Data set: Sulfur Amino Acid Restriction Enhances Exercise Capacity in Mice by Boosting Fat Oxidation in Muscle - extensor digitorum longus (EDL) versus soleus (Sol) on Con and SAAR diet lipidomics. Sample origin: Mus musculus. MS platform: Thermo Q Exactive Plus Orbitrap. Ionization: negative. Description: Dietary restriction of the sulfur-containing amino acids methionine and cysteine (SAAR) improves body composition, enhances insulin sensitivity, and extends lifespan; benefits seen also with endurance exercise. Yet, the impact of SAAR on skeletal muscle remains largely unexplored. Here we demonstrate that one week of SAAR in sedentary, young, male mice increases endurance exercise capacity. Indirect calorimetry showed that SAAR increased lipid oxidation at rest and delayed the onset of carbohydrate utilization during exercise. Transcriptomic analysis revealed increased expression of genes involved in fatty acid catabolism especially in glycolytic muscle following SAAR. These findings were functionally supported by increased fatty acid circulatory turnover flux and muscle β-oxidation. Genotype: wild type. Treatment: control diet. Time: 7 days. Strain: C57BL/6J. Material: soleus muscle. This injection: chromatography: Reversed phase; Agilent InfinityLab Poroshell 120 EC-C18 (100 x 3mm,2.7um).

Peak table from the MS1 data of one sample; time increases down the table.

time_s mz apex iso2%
657 245.934 1.4e5 -
657 245.102 1.1e5 -
658 451.416 6.7e5 -
658 313.192 3.8e5 -
658 930.527 3.2e5 -
658 700.606 2.3e5 -
658 631.422 1.6e5 -
659 850.581 2.8e5 -
659 487.328 2.1e5 -
659 981.548 1.9e5 -
659 733.297 1.5e5 -
659 961.566 1.4e5 -
659 478.253 1.4e5 -
659 894.684 1.3e5 -
661 339.291 1.6e5 -
661 395.194 1.4e5 -
661 862.445 1.3e5 -
661 302.221 1.2e5 -
661 860.448 9.8e4 -
661 453.395 9.8e4 -
662 880.571 5.0e5 -
662 861.592 3.2e5 -
662 330.252 2.1e5 -
662 399.252 2.0e5 -
662 841.628 1.8e5 -
662 435.314 1.5e5 -
662 300.205 1.4e5 -
662 307.264 1.2e5 -
662 940.592 1.2e5 -
664 874.581 2.6e5 -
664 539.468 2.0e5 -
664 579.500 1.6e5 -
664 250.145 1.4e5 -
664 379.283 1.3e5 -
664 554.313 1.2e5 -
664 524.476 1.1e5 -
664 814.602 1.0e5 -
665 435.384 3.6e5 -
665 232.976 3.3e5 -
665 551.338 3.1e5 -
665 553.483 2.3e5 -
665 878.556 2.2e5 -
665 897.478 1.7e5 42
665 459.327 1.6e5 -
665 567.499 1.2e5 -
665 733.566 1.1e5 -
665 207.139 1.1e5 -
665 549.489 1.1e5 -
665 493.426 1.0e5 -
665 837.512 9.9e4 -
665 471.332 9.9e4 -
666 898.576 3.0e5 -
666 831.557 1.6e5 -
666 791.451 1.4e5 57
668 626.272 5.9e5 -
668 449.255 4.0e5 -
668 457.369 4.0e5 -
668 541.501 2.7e5 -
668 467.447 2.3e5 -
668 485.231 2.0e5 -
668 395.353 1.9e5 -
668 924.597 1.8e5 -
668 291.989 1.6e5 -
668 830.556 1.5e5 -
668 327.290 1.3e5 -
668 854.448 1.2e5 -
668 416.022 1.1e5 -
668 827.428 1.0e5 -
669 219.845 6.2e5 -
669 872.566 2.9e5 -
669 385.186 2.8e5 -
669 537.489 2.5e5 -
669 344.286 2.0e5 -
669 493.345 1.7e5 -
669 609.510 1.4e5 -
669 957.591 1.2e5 -
671 345.282 7.1e5 -
671 567.517 4.2e5 -
671 259.816 4.1e5 -
671 563.505 3.2e5 -
671 442.090 3.1e5 87
671 445.256 2.2e5 -
671 981.860 2.1e5 -
671 617.382 1.3e5 -
671 263.950 1.3e5 -
671 554.385 1.3e5 -
671 566.521 1.2e5 -
671 399.215 1.1e5 -
671 585.487 1.0e5 -
672 466.369 7.7e5 -
672 794.498 5.2e5 -
672 838.525 2.9e5 22
672 511.274 1.5e5 -
672 529.365 1.0e5 -
673 355.265 2.7e5 -
673 638.441 2.0e5 -
673 922.581 1.5e5 -
673 527.258 1.1e5 -
673 465.009 1.0e5 -
675 527.395 1.3e5 -
675 615.443 1.2e5 -
675 551.504 1.1e5 -
676 463.416 2.9e5 -
676 818.535 1.7e5 -
676 455.353 1.4e5 -
676 983.566 1.0e5 50
678 605.406 2.0e5 -
678 310.275 1.6e5 -
679 495.442 8.7e5 -
679 223.028 7.2e5 -
679 418.296 2.6e5 -
679 239.060 2.5e5 -
679 820.187 2.3e5 59
679 793.169 1.3e5 87
679 256.822 1.0e5 -
680 468.089 2.7e5 63
680 776.487 1.7e5 -
680 234.976 1.1e5 -
680 547.435 1.1e5 -
682 822.529 3.6e5 18
682 501.408 2.9e5 33
682 528.427 2.4e5 -
682 628.271 1.4e5 -
685 323.296 4.7e5 -
685 820.514 4.5e5 -
685 535.473 4.5e5 -
685 389.270 3.1e5 -
686 865.503 6.0e5 -
686 626.272 5.6e5 -
686 817.503 5.4e5 12
686 481.463 1.7e5 -
686 769.503 1.6e5 -
686 841.505 1.4e5 -
686 598.469 1.2e5 -
686 509.421 1.0e5 -
687 221.843 3.9e5 -
687 655.422 3.4e5 -
689 355.286 5.8e5 -
689 969.861 3.5e5 24
689 430.090 3.1e5 76
689 539.504 2.9e5 -
689 908.602 2.6e5 -
689 433.255 2.4e5 -
689 312.299 1.8e5 -
689 561.487 1.5e5 -
689 327.207 1.1e5 -
692 466.073 2.9e5 61
692 269.386 2.6e5 -
692 782.498 1.4e5 -
692 607.422 1.2e5 -
692 802.503 1.0e5 -
693 307.265 8.0e5 -
693 697.491 1.1e5 -
694 319.264 1.6e5 -
694 403.264 1.5e5 -
694 463.012 1.3e5 -
694 931.594 1.2e5 -
696 778.503 4.6e5 -
696 509.458 2.5e5 -
696 343.264 1.1e5 -
697 479.447 6.9e5 -
697 593.515 1.9e5 -
699 339.302 1.1e5 -
700 623.527 2.3e5 -
700 411.385 1.2e5 -
702 806.534 4.4e5 16
702 565.521 1.8e5 -
702 523.401 1.0e5 -
703 734.311 3.2e5 -
704 337.312 2.3e5 -
704 346.284 2.3e5 -
704 595.531 2.1e5 -
704 872.567 1.2e5 -
706 876.598 5.9e5 21
706 760.493 1.1e5 -
709 780.516 1.1e5 -
710 654.303 8.4e5 6
710 896.566 4.0e5 -
712 915.548 4.1e5 21
712 867.519 1.1e5 -
712 918.521 1.1e5 -
713 385.169 2.9e5 -
713 474.286 1.7e5 -
713 804.518 1.5e5 -
714 518.243 6.0e5 -
714 439.215 2.2e5 -
714 537.251 1.3e5 -
716 819.518 7.6e5 21
716 383.317 5.1e5 -
716 416.317 4.8e5 -
716 771.519 4.7e5 14
716 201.802 2.6e5 -
716 454.937 1.1e5 -
716 795.519 1.1e5 -
717 719.487 2.1e5 -
717 774.529 1.9e5 -
717 467.104 1.5e5 -
719 513.343 5.2e5 -
719 323.295 2.5e5 -
719 463.379 2.4e5 -
719 582.109 2.4e5 -
719 469.101 1.2e5 -
720 402.301 8.6e5 -
720 739.519 5.6e5 28
720 734.310 4.5e5 -
720 580.112 3.1e5 -
720 654.130 3.0e5 -
720 436.206 2.1e5 -
720 813.538 1.9e5 -
721 450.095 5.5e5 -
721 685.395 5.0e5 -
721 469.189 4.0e5 -
721 479.446 3.7e5 -
721 465.307 3.2e5 -
721 958.561 3.1e5 -
721 931.593 2.4e5 -
721 489.152 1.2e5 -
723 482.364 8.4e5 -
723 458.144 7.9e5 -
723 493.462 7.1e5 -
723 753.524 7.1e5 -
723 221.852 6.6e5 -
723 977.773 5.9e5 -
723 301.217 4.9e5 -
723 814.502 4.5e5 -
723 494.466 4.3e5 -
723 762.634 4.1e5 -
723 666.453 4.1e5 -
723 457.143 4.0e5 -
723 523.472 3.9e5 -
723 504.117 3.8e5 -
723 523.400 2.4e5 -
723 282.503 2.2e5 -
723 609.546 1.7e5 -
724 473.282 8.3e5 -
724 297.242 8.0e5 -
724 299.201 7.8e5 -
724 283.721 7.3e5 -
724 567.105 7.2e5 -
724 379.252 7.1e5 -
724 279.163 7.1e5 -
724 313.217 6.9e5 -
724 739.407 6.0e5 -
724 455.145 5.8e5 -
724 282.811 5.5e5 -
724 341.109 5.5e5 -
724 353.199 5.4e5 -
724 828.518 5.1e5 -
724 567.977 4.6e5 -
724 395.244 3.8e5 -
724 397.369 2.3e5 -
724 399.184 1.9e5 -
724 459.226 1.8e5 -
724 997.764 1.7e5 -
724 659.452 1.6e5 -
725 512.244 7.5e5 -
725 468.149 5.9e5 -
725 250.053 5.3e5 -
725 220.147 5.2e5 -
725 381.241 5.2e5 -
725 321.210 4.9e5 -
725 509.493 4.8e5 -
725 581.514 4.4e5 -
725 857.518 4.0e5 -
725 269.212 4.0e5 -
725 967.881 3.6e5 -
725 285.206 2.9e5 -
725 409.369 2.8e5 -
725 242.176 2.7e5 -
725 579.535 2.2e5 -
725 397.226 2.0e5 -
725 683.477 1.7e5 -
725 245.102 1.6e5 -
725 701.499 1.4e5 -
725 223.850 1.3e5 -
725 537.453 1.2e5 -
727 223.885 8.1e5 -
727 219.855 6.2e5 -
727 477.430 4.6e5 -
727 463.146 4.4e5 -
727 563.504 4.1e5 -
727 605.491 4.1e5 -
727 565.520 4.0e5 -
727 470.147 3.8e5 -
727 239.060 3.6e5 -
727 236.105 3.4e5 -
727 787.657 2.9e5 -
727 309.102 2.6e5 -
727 426.140 2.3e5 -
727 844.513 1.8e5 -
728 345.280 9.2e5 -
728 490.147 6.0e5 -
728 595.530 2.8e5 -
728 505.463 2.5e5 -
728 423.384 2.3e5 -
730 488.150 6.1e5 -
730 368.242 2.8e5 -
730 754.527 2.7e5 -
730 492.145 2.2e5 -
731 273.135 6.2e5 -
731 341.223 5.9e5 -
731 919.881 5.6e5 -
731 421.299 2.8e5 -
731 463.345 1.9e5 -
731 299.260 1.7e5 -
731 323.295 1.5e5 -
732 451.343 6.0e5 -
732 745.610 3.4e5 -
732 655.421 3.2e5 -
732 733.551 2.5e5 -
732 615.442 2.3e5 -
732 813.599 2.2e5 -
732 381.229 1.5e5 -
732 621.372 1.5e5 -
732 575.504 1.3e5 -
732 560.447 1.3e5 -
732 241.108 1.2e5 -
732 455.353 1.0e5 -
732 681.495 1.0e5 -
734 671.586 7.1e5 35
734 494.401 7.0e5 -
734 806.533 4.4e5 -
734 816.519 3.6e5 -
734 201.802 3.1e5 -
734 859.535 2.9e5 -
734 750.306 2.1e5 -
734 907.534 2.0e5 -
734 532.139 1.6e5 -
734 530.142 1.5e5 -
734 595.567 1.5e5 -
734 796.596 1.5e5 -
734 778.502 1.3e5 -
734 557.396 1.2e5 -
735 883.534 9.0e5 -
735 924.597 5.4e5 27
735 221.843 3.8e5 -
735 939.849 2.9e5 -
735 806.498 2.0e5 -
735 987.620 1.8e5 -
735 582.417 1.5e5 -
735 735.313 1.4e5 -
735 908.602 1.4e5 -
735 484.343 1.2e5 -
735 499.364 1.1e5 -
735 383.296 1.1e5 -
735 347.331 1.0e5 -
737 295.264 3.6e5 -
737 798.530 2.4e5 -
737 393.299 2.0e5 -
737 666.472 2.0e5 -
737 596.568 1.2e5 -
737 421.330 1.2e5 -
737 769.572 9.9e4 -
738 736.515 6.8e5 -
738 816.564 3.8e5 -
738 597.564 3.6e5 -
738 793.503 2.2e5 -
738 701.585 1.3e5 -
738 900.597 1.2e5 -
738 827.506 1.1e5 -
739 259.816 4.4e5 -
739 951.525 3.6e5 37
739 413.217 3.3e5 -
739 427.246 2.8e5 -
739 809.518 2.1e5 -
739 359.296 1.3e5 -
739 904.571 1.2e5 -
741 732.295 5.5e5 -
741 372.317 5.5e5 -
741 790.503 4.5e5 16
741 454.265 2.4e5 -
741 263.950 2.2e5 -
741 369.210 1.8e5 -
741 600.485 1.7e5 -
741 349.268 1.6e5 -
741 496.312 1.5e5 -
741 552.111 1.5e5 99
741 469.294 1.0e5 -
741 735.270 1.0e5 -
742 640.516 1.5e5 -
742 429.242 1.1e5 -
744 804.519 7.1e5 -
744 570.474 4.5e5 -
744 543.455 3.4e5 32
744 639.262 1.2e5 -
744 668.320 1.1e5 -
744 446.328 1.0e5 -
745 383.317 6.3e5 -
745 484.306 4.9e5 -
745 577.521 4.2e5 -
745 773.534 3.9e5 16
745 810.528 2.9e5 -
745 842.535 1.8e5 -
746 337.236 1.5e5 -
746 464.294 1.1e5 -
748 446.364 5.5e5 -
748 896.567 4.1e5 22
748 924.598 3.6e5 -
748 832.513 3.2e5 -
748 422.320 2.5e5 -
